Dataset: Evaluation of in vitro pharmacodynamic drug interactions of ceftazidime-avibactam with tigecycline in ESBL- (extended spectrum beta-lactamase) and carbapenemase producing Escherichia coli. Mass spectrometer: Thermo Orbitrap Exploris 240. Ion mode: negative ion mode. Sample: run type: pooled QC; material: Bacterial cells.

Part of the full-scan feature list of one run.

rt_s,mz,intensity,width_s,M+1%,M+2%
48,63.305,2.2e5,3,-,-
48,187.098,2.2e5,4,-,-
49,309.153,7.5e5,3,-,-
49,233.082,6.1e5,6,-,-
49,283.110,5.2e5,3,-,-
49,771.517,4.5e5,6,-,-
49,149.061,4.4e5,4,-,-
49,321.174,4.2e5,4,-,-
49,249.186,3.3e5,5,-,-
49,345.192,3.3e5,3,-,-
49,319.195,2.9e5,2,-,-
49,285.171,2.7e5,6,-,-
49,179.108,2.4e5,7,-,-
49,136.017,1.9e5,4,-,-
49,299.259,2.0e6,5,30,-
49,759.517,1.6e6,6,46,-
49,295.228,8.0e5,5,-,-
49,83.058,5.9e5,4,-,-
49,339.164,4.6e5,4,-,-
49,743.487,3.2e5,5,-,-
49,285.244,3.2e5,4,-,-
49,279.160,3.2e5,4,-,-
49,80.055,3.1e5,5,-,-
49,315.181,3.0e5,6,-,-
49,363.239,2.5e5,4,-,-
49,82.834,2.4e5,3,-,-
49,355.286,2.0e5,3,-,-
50,211.170,1.1e6,5,-,-
50,705.471,9.0e5,6,47,-
50,79.944,8.2e5,4,-,-
50,763.512,6.8e5,5,38,-
50,283.228,6.8e5,5,-,-
50,731.486,6.5e5,5,-,-
50,295.137,5.4e5,3,-,-
50,223.134,4.5e5,11,-,-
50,761.498,4.1e5,7,-,-
50,305.179,4.0e5,4,-,-
50,789.528,3.6e5,4,-,-
50,325.148,3.6e5,3,-,-
50,285.135,3.6e5,2,-,-
50,327.254,2.9e5,7,-,-
50,361.224,2.8e5,7,-,-
50,223.170,2.7e5,4,-,-
50,355.196,2.6e5,8,-,-
50,261.150,2.6e5,3,-,-
50,347.172,2.1e5,5,-,-
50,319.176,1.9e5,4,-,-
50,289.202,1.8e5,4,-,-
51,255.197,2.0e6,4,21,-
51,271.228,1.6e6,4,16,-
51,223.799,1.3e6,8,-,-
51,665.440,1.1e6,4,-,-
51,99.045,5.8e5,6,-,-
51,707.487,5.5e5,4,47,-
51,735.482,5.5e5,4,30,-
51,267.197,4.8e5,3,-,-
51,313.239,4.1e5,6,-,-
51,253.181,3.9e5,4,-,-
51,375.203,3.7e5,6,-,-
51,249.153,3.6e5,2,-,-
51,289.166,3.4e5,4,-,-
51,325.239,3.2e5,6,-,-
51,341.180,3.1e5,3,-,-
51,379.234,2.8e5,4,-,-
51,257.176,2.7e5,4,-,-
51,405.214,2.2e5,6,-,-
51,167.071,2.1e5,3,-,-
51,329.197,1.9e5,3,-,-
51,259.191,1.8e5,2,-,-
51,148.953,1.2e5,6,-,-
51,155.072,1.7e6,4,-,-
51,195.139,1.5e6,4,18,-
51,113.061,1.4e6,4,-,-
51,221.801,1.2e6,9,-,-
51,305.161,8.2e5,4,-,-
51,257.140,7.6e5,4,-,-
51,225.796,7.5e5,6,-,-
51,277.145,6.3e5,2,-,-
51,257.212,5.4e5,2,-,-
51,229.181,5.4e5,3,-,-
51,321.156,5.3e5,3,-,-
51,241.145,5.2e5,7,-,-
51,379.198,4.8e5,4,-,-
51,307.195,4.7e5,2,-,-
51,317.161,4.3e5,6,-,-
51,97.066,3.9e5,4,-,-
51,291.164,3.9e5,2,-,-
51,327.164,3.8e5,2,-,-
51,321.192,3.6e5,5,-,-
51,287.187,3.5e5,8,-,-
51,303.181,3.3e5,7,-,-
51,305.197,3.2e5,6,-,-
51,283.192,3.0e5,2,-,-
51,255.160,2.9e5,8,-,-
51,333.156,2.9e5,4,-,-
51,225.113,2.6e5,7,-,-
51,243.160,2.5e5,3,-,-
51,437.240,2.4e5,4,-,-
51,137.061,2.4e5,4,-,-
51,111.045,2.3e5,2,-,-
51,95.050,2.3e5,5,-,-
51,139.076,2.2e5,5,-,-
51,275.150,2.2e5,4,-,-
51,391.198,2.2e5,4,-,-
51,331.176,2.1e5,6,-,-
51,233.176,1.9e5,2,-,-
51,151.040,1.8e5,4,-,-
51,313.202,1.7e5,3,-,-
52,220.147,1.8e6,2,-,-
52,183.139,9.4e5,4,-,-
52,243.197,9.4e5,2,-,-
52,241.181,8.1e5,3,-,-
52,241.108,7.6e5,3,-,-
52,363.203,5.6e5,6,-,-
52,298.025,5.1e5,3,-,-
52,297.171,4.9e5,5,-,-
52,229.145,4.5e5,3,-,-
52,362.292,4.2e5,3,-,-
52,259.155,3.3e5,5,-,-
52,255.124,3.2e5,3,-,-
52,315.254,3.1e5,11,-,-
52,421.245,2.9e5,6,-,-
52,195.103,2.7e5,3,-,-
52,281.176,2.5e5,4,-,-
52,243.124,2.3e5,4,-,-
52,71.014,2.1e5,6,-,-
52,273.134,2.0e5,6,-,-
52,211.098,2.0e5,4,-,-
52,183.022,1.9e5,5,-,-
52,299.186,1.5e5,2,-,-
52,87.009,1.4e5,4,-,-
52,267.072,1.4e5,4,-,-
52,199.098,1.2e5,3,-,-
52,329.153,1.8e6,2,-,-
52,213.150,1.2e6,3,11,-
52,209.155,1.1e6,4,14,-
52,269.140,9.4e5,4,24,-
52,169.123,6.7e5,3,-,-
52,155.108,6.6e5,2,-,-
52,227.165,6.1e5,3,-,-
52,356.172,5.4e5,2,-,-
52,177.092,5.2e5,3,-,-
52,331.150,4.7e5,2,-,-
52,187.134,3.7e5,2,-,-
52,201.113,3.7e5,2,-,-
52,266.078,3.6e5,6,-,-
52,348.276,3.0e5,2,-,-
52,215.165,3.0e5,5,-,-
52,285.207,2.3e5,4,-,-
52,121.030,1.7e5,21,-,-
52,237.113,1.4e5,2,-,-
52,343.213,1.1e5,4,-,-
53,464.279,1.9e6,2,-,-
53,481.257,1.9e6,2,23,-
53,143.108,1.4e6,2,-,-
53,249.113,1.2e6,3,19,-
53,479.298,1.0e6,2,-,-
53,483.273,1.0e6,2,28,-
53,141.017,8.8e5,2,-,-
53,416.375,6.0e5,2,24,-
53,76.500,5.8e5,2,-,-
53,495.273,4.5e5,2,-,-
53,165.023,4.0e5,4,-,-
53,275.140,3.6e5,2,-,-
53,632.429,3.5e5,5,37,-
53,263.129,3.4e5,2,-,-
53,342.240,3.0e5,4,-,-
53,520.305,2.8e5,2,-,-
53,185.118,2.1e5,3,-,-
53,648.460,2.1e5,3,-,-
53,292.213,2.0e5,2,-,-
53,259.109,1.5e5,8,-,-
53,270.208,1.3e5,2,-,-
53,217.145,1.2e5,4,-,-
53,354.204,1.2e5,2,-,-
53,159.103,9.1e4,3,-,-
54,634.445,7.8e5,6,33,-
54,700.492,5.6e5,8,46,-
54,674.476,5.1e5,8,40,-
54,704.487,2.1e5,5,-,-
54,169.098,1.7e5,6,-,-
54,658.445,1.6e5,4,-,-
54,61.018,1.8e6,6,-,-
54,728.523,9.5e5,9,51,-
54,730.539,4.9e5,9,54,15
54,691.511,4.2e5,7,23,-
54,163.908,3.1e5,3,-,-
54,76.611,2.0e5,8,-,-
54,165.907,1.2e5,3,-,-
54,166.984,1.1e5,11,-,-
54,217.003,9.5e4,7,-,-
54,389.291,9.0e4,11,-,-
55,76.500,7.3e5,7,-,-
55,676.492,3.1e5,8,45,-
55,79.615,2.4e5,6,-,-
55,79.391,2.0e5,8,-,-
55,313.100,1.7e5,5,-,-
55,756.554,1.4e5,4,-,-
55,78.057,1.3e5,6,-,-
55,133.014,1.1e5,4,-,-
55,73.609,1.1e5,4,-,-
55,85.949,9.2e4,5,-,-
56,156.991,2.4e5,26,-,-
56,191.020,2.0e5,6,-,-
56,306.077,1.1e5,5,-,-
56,637.535,1.0e5,8,-,-
56,127.001,1.8e5,24,-,-
56,133.992,9.5e4,4,-,-
57,134.895,9.3e5,4,-,-
57,136.863,3.8e5,7,-,-
57,65.015,7.1e5,9,-,-
57,158.939,8.5e4,21,-,-
58,249.136,2.2e5,20,20,-
59,340.188,3.1e5,10,18,-
59,376.165,2.2e5,13,28,39
60,132.868,1.6e6,3,-,-
61,243.171,9.1e4,18,-,-
63,134.866,4.4e5,18,-,-
64,132.868,1.6e6,4,-,-
64,134.895,1.1e6,6,-,-
64,167.837,7.9e5,4,-,-
64,136.863,3.8e5,5,-,-
64,136.892,3.1e5,17,-,-
64,135.895,1.3e5,17,-,-
64,138.860,8.5e4,17,-,-
69,338.198,1.2e5,11,-,-
69,83.025,9.9e5,6,-,-
69,65.015,7.5e5,5,-,-
69,145.052,1.3e5,3,-,-
71,132.868,1.6e6,13,-,-
71,136.863,3.7e5,9,-,-
72,171.832,1.0e6,10,-,-
72,173.829,3.4e5,9,-,-
74,109.041,8.2e5,3,-,-
74,194.906,2.5e5,7,-,-
74,136.863,3.1e5,3,-,-
74,196.853,9.0e4,8,-,-
74,204.935,8.4e4,9,-,-
75,194.856,1.4e5,9,-,-
75,160.936,1.2e5,9,-,-
76,97.041,6.6e5,8,-,-
76,158.871,1.2e5,5,-,-
76,131.036,4.1e5,4,-,-
76,239.126,1.4e5,3,-,-
76,140.986,1.3e5,13,-,-
76,328.169,1.1e5,11,-,-
76,60.018,1.1e5,6,-,-
77,172.958,1.2e6,8,-,-
77,119.017,7.8e5,20,-,-
77,196.994,5.6e5,11,-,-
77,100.934,4.8e5,17,-,-
77,130.944,3.6e5,19,-,-
77,154.948,2.9e5,9,-,-
77,253.112,2.1e5,3,-,-
77,221.031,1.6e5,12,-,-
77,247.843,1.2e5,13,-,-
77,245.845,1.2e5,13,-,-
77,770.495,8.8e4,11,-,-
77,186.974,8.4e4,3,-,-
77,256.961,1.0e6,11,-,-
77,94.981,4.8e5,20,-,-
77,585.343,2.8e5,23,-,-
77,208.919,2.3e5,11,-,-
77,234.922,1.3e5,11,-,-
77,210.916,1.1e5,11,-,-
77,166.984,1.1e5,16,-,-
78,265.148,8.6e5,21,-,-
78,166.054,4.3e5,21,-,-
78,293.891,1.4e5,9,-,-
78,249.150,1.2e5,6,-,-
78,173.958,9.1e4,11,-,-
79,232.925,1.4e6,11,-,-
79,292.892,6.5e5,11,-,-
79,310.902,5.4e5,10,-,-
79,351.221,2.5e5,15,-,-
79,309.175,2.2e5,9,-,-
79,136.991,1.6e5,22,-,-
79,314.928,1.2e5,11,-,-
79,311.902,1.2e5,8,-,-
79,141.017,7.3e5,23,-,-
79,75.009,1.6e5,21,-,-
79,258.958,1.2e5,9,-,-
79,223.028,9.7e4,19,-,-
79,111.018,9.4e4,7,-,-
79,374.895,9.0e4,9,-,-
79,294.888,8.6e4,8,-,-
80,131.036,1.3e6,8,-,-
80,65.999,8.5e5,11,-,-
80,124.052,7.9e5,14,-,-
80,159.068,6.9e5,17,-,-
80,122.036,6.2e5,11,-,-
80,116.026,5.2e5,10,-,-
80,179.038,4.9e5,23,-,-
80,104.026,4.4e5,10,-,-
80,136.052,4.2e5,10,-,-
80,110.036,3.6e5,12,-,-
80,177.078,2.3e5,14,-,-
80,292.946,2.0e5,9,-,-
80,162.067,1.9e5,10,-,-
80,204.089,1.6e5,21,-,-
80,280.998,1.2e5,13,-,-
80,165.078,1.2e5,14,-,-
80,316.928,9.8e4,7,-,-
81,284.969,7.2e5,9,-,-
81,286.967,3.3e5,8,-,-
81,352.213,2.6e5,31,38,-
81,233.924,2.3e5,8,-,-
81,379.253,1.8e5,11,-,-
81,257.961,1.8e5,9,-,-
81,235.122,1.5e5,28,-,-
81,586.347,1.2e5,22,-,-
81,156.912,1.5e5,10,-,-
81,219.103,1.2e5,4,-,-
81,316.982,1.1e5,10,-,-
82,334.939,2.7e5,10,-,-
82,199.953,1.6e5,9,-,-
82,299.149,1.6e5,9,-,-
82,137.047,1.1e5,8,-,-
82,84.020,1.0e5,5,-,-
82,132.020,1.0e5,6,-,-
82,93.029,9.1e4,9,-,-
82,194.974,1.3e6,19,-,-
82,171.068,9.6e5,12,-,-
82,186.079,8.9e5,16,-,-
82,163.063,7.3e5,18,-,-
82,196.972,6.0e5,19,-,-
82,198.079,5.8e5,7,-,-
82,173.083,3.4e5,9,-,-
82,161.083,2.9e5,19,-,-
82,277.009,2.6e5,6,-,-
82,149.047,2.6e5,9,-,-
82,266.116,2.4e5,4,-,-
82,227.105,2.3e5,6,-,-
82,188.094,2.3e5,19,-,-
82,201.090,2.2e5,8,-,-
82,240.100,1.9e5,12,-,-
82,319.231,1.6e5,10,-,-
82,228.089,1.6e5,9,-,-
82,239.096,1.4e5,3,-,-
82,156.001,1.3e5,19,-,-
82,283.907,1.3e5,14,-,-
82,119.025,1.2e5,8,-,-
82,285.905,1.1e5,9,-,-
82,225.111,1.1e5,4,-,-
82,158.073,9.9e4,8,-,-
82,205.867,9.8e4,7,-,-
82,197.083,9.5e4,6,-,-
82,280.132,8.7e4,4,-,-
83,145.052,1.5e6,3,10,-
83,157.052,7.5e5,18,11,-
83,82.030,3.8e5,15,-,-
83,337.185,1.4e5,8,-,-
83,162.983,1.3e5,13,-,-
83,68.025,1.3e5,8,-,-
83,150.031,1.2e5,11,-,-
83,182.906,1.2e5,14,-,-
83,337.206,1.2e5,18,-,-
83,141.021,1.0e5,6,-,-
83,180.042,9.2e4,8,-,-
83,307.159,8.8e4,11,-,-
83,80.965,8.7e4,4,-,-
83,158.036,8.5e4,4,-,-
83,217.003,8.4e4,16,-,-
83,699.478,8.4e4,8,-,-
84,133.052,1.4e6,10,6,-
84,120.057,7.2e5,12,-,-
84,134.036,4.5e5,10,-,-
84,148.052,3.4e5,10,-,-
84,205.073,2.9e5,20,-,-
84,96.057,2.8e5,10,-,-
84,148.063,1.8e5,10,-,-
84,91.030,1.3e6,12,-,-
84,130.041,1.0e6,6,-,-
84,132.057,9.5e5,10,-,-
84,121.052,7.8e5,12,-,-
84,147.068,7.0e5,8,-,-
84,105.046,3.9e5,11,-,-
84,123.057,3.7e5,6,-,-
84,138.067,3.3e5,6,-,-
84,134.060,2.8e5,5,-,-
84,144.057,2.7e5,10,-,-
84,150.067,2.6e5,6,-,-
84,174.079,2.3e5,9,-,-
84,673.463,1.8e5,19,90,-
84,146.073,1.5e5,11,-,-
84,81.046,1.5e5,23,-,-
84,140.047,1.2e5,12,-,-
84,142.041,1.1e5,8,-,-
84,197.058,1.0e5,8,-,-
84,226.085,1.0e5,7,-,-
84,228.205,9.8e4,19,-,-
85,291.200,1.4e6,11,19,9
85,305.216,5.0e5,12,-,-
85,263.129,2.7e5,4,-,-
85,700.988,2.6e5,18,-,-
85,309.153,1.9e5,10,-,-
85,169.124,1.5e5,8,-,-
85,298.130,1.1e5,19,-,-
85,299.259,1.1e5,14,-,-
85,156.999,9.7e4,17,-,-
